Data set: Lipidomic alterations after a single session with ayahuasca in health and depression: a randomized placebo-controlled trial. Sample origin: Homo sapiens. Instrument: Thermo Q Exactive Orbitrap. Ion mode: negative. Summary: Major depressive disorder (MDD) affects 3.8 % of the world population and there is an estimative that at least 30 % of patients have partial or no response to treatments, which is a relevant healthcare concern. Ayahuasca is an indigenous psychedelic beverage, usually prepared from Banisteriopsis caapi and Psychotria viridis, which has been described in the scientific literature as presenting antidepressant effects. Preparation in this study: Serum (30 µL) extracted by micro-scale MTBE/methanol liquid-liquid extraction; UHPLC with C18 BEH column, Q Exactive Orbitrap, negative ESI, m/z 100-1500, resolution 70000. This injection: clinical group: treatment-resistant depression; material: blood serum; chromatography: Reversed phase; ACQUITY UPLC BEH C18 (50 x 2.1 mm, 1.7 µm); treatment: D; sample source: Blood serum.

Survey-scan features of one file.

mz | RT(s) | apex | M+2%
371.868 | 629 | 2.2e5 | -
605.588 | 629 | 1.9e5 | -
544.287 | 629 | 5.9e5 | -
448.997 | 629 | 4.9e5 | -
663.630 | 629 | 4.5e5 | -
676.293 | 629 | 3.9e5 | -
391.315 | 629 | 3.1e5 | -
677.290 | 629 | 2.8e5 | -
662.529 | 629 | 2.7e5 | -
183.033 | 629 | 2.6e5 | -
124.848 | 629 | 2.2e5 | -
141.022 | 630 | 5.0e5 | -
621.208 | 630 | 4.2e5 | -
294.888 | 630 | 4.1e5 | -
338.914 | 630 | 3.5e5 | -
318.037 | 630 | 3.4e5 | -
475.854 | 630 | 2.8e5 | -
301.011 | 630 | 2.8e5 | -
201.077 | 630 | 2.6e5 | -
112.982 | 630 | 2.6e5 | -
603.324 | 630 | 2.3e5 | -
490.873 | 631 | 5.7e5 | -
535.386 | 631 | 4.9e5 | -
156.944 | 631 | 4.6e5 | -
255.949 | 631 | 4.5e5 | -
616.271 | 631 | 4.4e5 | -
510.918 | 631 | 3.9e5 | -
312.899 | 631 | 3.8e5 | -
387.202 | 631 | 2.9e5 | -
544.231 | 631 | 2.9e5 | -
124.849 | 631 | 2.1e5 | -
445.257 | 631 | 5.4e5 | -
480.326 | 631 | 5.0e5 | -
562.289 | 631 | 4.2e5 | -
598.351 | 631 | 3.8e5 | -
619.350 | 631 | 3.4e5 | -
304.964 | 631 | 3.3e5 | -
468.837 | 631 | 2.8e5 | -
306.027 | 631 | 2.7e5 | -
537.678 | 631 | 2.3e5 | -
550.840 | 632 | 3.5e5 | -
660.554 | 632 | 3.4e5 | -
727.283 | 632 | 3.3e5 | -
245.103 | 632 | 3.1e5 | -
689.309 | 632 | 3.1e5 | -
465.575 | 632 | 2.4e5 | -
291.008 | 633 | 4.7e5 | -
396.983 | 633 | 4.4e5 | -
316.924 | 633 | 2.9e5 | -
469.311 | 633 | 2.9e5 | -
293.891 | 634 | 5.1e5 | -
408.870 | 634 | 4.8e5 | -
707.656 | 634 | 4.4e5 | -
472.917 | 634 | 4.3e5 | -
350.850 | 634 | 3.5e5 | -
268.902 | 634 | 3.4e5 | -
478.985 | 634 | 3.3e5 | -
328.885 | 634 | 3.3e5 | -
252.979 | 634 | 3.0e5 | -
950.610 | 634 | 2.7e5 | -
300.912 | 634 | 2.6e5 | -
494.899 | 635 | 5.2e5 | -
276.943 | 635 | 4.6e5 | -
605.463 | 635 | 4.5e5 | -
478.934 | 635 | 4.4e5 | -
330.947 | 635 | 3.6e5 | -
156.001 | 635 | 3.6e5 | -
457.999 | 635 | 3.4e5 | -
717.338 | 635 | 2.6e5 | -
314.873 | 635 | 2.4e5 | -
140.972 | 635 | 2.4e5 | -
465.041 | 635 | 2.3e5 | -
275.026 | 635 | 2.2e5 | -
255.961 | 635 | 2.0e5 | -
643.555 | 636 | 5.7e5 | -
630.342 | 636 | 5.3e5 | -
360.977 | 636 | 5.2e5 | -
217.014 | 636 | 5.0e5 | -
689.558 | 636 | 4.8e5 | -
874.304 | 636 | 4.4e5 | -
196.994 | 636 | 4.4e5 | -
567.378 | 636 | 4.2e5 | -
572.876 | 636 | 3.9e5 | -
726.285 | 636 | 3.8e5 | -
365.032 | 636 | 3.6e5 | -
100.934 | 636 | 3.5e5 | -
437.026 | 636 | 3.4e5 | -
203.991 | 636 | 3.4e5 | -
769.367 | 636 | 3.4e5 | -
557.301 | 636 | 3.4e5 | -
379.155 | 636 | 3.1e5 | -
418.955 | 636 | 3.1e5 | -
563.276 | 636 | 2.9e5 | -
331.176 | 636 | 2.9e5 | -
350.948 | 636 | 2.9e5 | -
483.002 | 636 | 2.8e5 | -
734.568 | 636 | 2.5e5 | -
375.239 | 636 | 2.3e5 | -
358.962 | 636 | 2.2e5 | -
465.352 | 636 | 2.1e5 | -
496.890 | 636 | 3.7e5 | -
328.959 | 636 | 3.7e5 | -
301.166 | 636 | 3.5e5 | -
839.326 | 636 | 3.5e5 | -
334.938 | 636 | 3.4e5 | -
228.045 | 636 | 2.9e5 | -
257.052 | 636 | 2.7e5 | -
512.856 | 636 | 2.6e5 | -
561.326 | 636 | 2.5e5 | -
216.992 | 637 | 5.8e5 | -
229.038 | 637 | 5.8e5 | -
545.457 | 637 | 5.0e5 | -
412.950 | 637 | 4.1e5 | -
900.594 | 637 | 3.3e5 | -
116.929 | 637 | 3.0e5 | -
300.263 | 637 | 2.9e5 | -
357.192 | 637 | 2.7e5 | -
150.002 | 637 | 2.4e5 | -
509.354 | 638 | 5.6e5 | -
216.993 | 638 | 5.2e5 | -
141.011 | 638 | 4.7e5 | -
334.993 | 638 | 3.7e5 | -
569.355 | 638 | 2.7e5 | -
581.434 | 639 | 5.9e5 | -
675.521 | 639 | 4.4e5 | -
639.265 | 639 | 4.3e5 | -
621.474 | 639 | 4.0e5 | -
428.915 | 639 | 3.5e5 | -
300.081 | 639 | 3.4e5 | -
442.980 | 639 | 3.1e5 | -
552.365 | 639 | 2.3e5 | -
235.954 | 639 | 2.2e5 | -
725.284 | 639 | 5.8e5 | -
574.965 | 639 | 5.6e5 | -
688.312 | 639 | 5.3e5 | -
203.983 | 639 | 4.4e5 | -
556.857 | 639 | 4.2e5 | -
302.999 | 639 | 3.9e5 | -
157.087 | 639 | 3.5e5 | -
290.883 | 639 | 3.5e5 | -
713.302 | 639 | 3.5e5 | -
415.887 | 639 | 2.5e5 | -
336.952 | 640 | 4.0e5 | -
314.981 | 640 | 3.0e5 | -
141.061 | 640 | 2.7e5 | -
209.934 | 640 | 2.3e5 | -
568.353 | 641 | 5.6e5 | -
750.304 | 641 | 4.9e5 | -
301.011 | 641 | 3.7e5 | -
254.907 | 641 | 3.2e5 | -
224.023 | 641 | 3.2e5 | -
345.228 | 641 | 3.0e5 | -
671.578 | 641 | 2.9e5 | -
801.301 | 641 | 2.4e5 | -
275.026 | 641 | 2.4e5 | -
873.303 | 641 | 4.8e5 | -
693.338 | 641 | 4.1e5 | -
378.985 | 641 | 3.7e5 | -
608.454 | 641 | 3.5e5 | -
459.327 | 641 | 3.5e5 | -
366.271 | 641 | 3.0e5 | -
390.843 | 641 | 3.0e5 | -
761.703 | 641 | 2.9e5 | -
534.821 | 641 | 2.3e5 | -
372.886 | 642 | 3.3e5 | -
478.986 | 642 | 2.8e5 | -
396.876 | 643 | 3.7e5 | -
227.129 | 643 | 2.5e5 | -
371.208 | 643 | 3.5e5 | -
625.505 | 643 | 3.3e5 | -
440.949 | 643 | 3.1e5 | -
844.511 | 643 | 2.7e5 | -
476.909 | 643 | 2.1e5 | -
611.365 | 644 | 5.5e5 | -
549.525 | 644 | 4.2e5 | -
612.367 | 644 | 3.8e5 | -
306.027 | 644 | 3.5e5 | -
484.313 | 644 | 3.5e5 | -
156.001 | 644 | 3.2e5 | -
373.011 | 644 | 2.4e5 | -
616.271 | 644 | 2.1e5 | -
476.984 | 645 | 5.2e5 | -
299.150 | 645 | 3.2e5 | -
216.918 | 645 | 2.8e5 | -
592.922 | 645 | 2.8e5 | -
354.926 | 645 | 2.6e5 | -
319.034 | 645 | 1.8e5 | -
706.681 | 646 | 4.1e5 | -
418.968 | 646 | 3.9e5 | -
204.000 | 646 | 2.4e5 | -
465.342 | 646 | 4.8e5 | -
705.676 | 646 | 4.4e5 | -
416.942 | 646 | 3.0e5 | -
372.939 | 646 | 2.8e5 | -
195.933 | 646 | 2.1e5 | -
551.363 | 647 | 5.7e5 | -
352.948 | 647 | 5.4e5 | -
875.302 | 647 | 5.2e5 | -
509.356 | 647 | 4.2e5 | -
749.702 | 647 | 4.1e5 | -
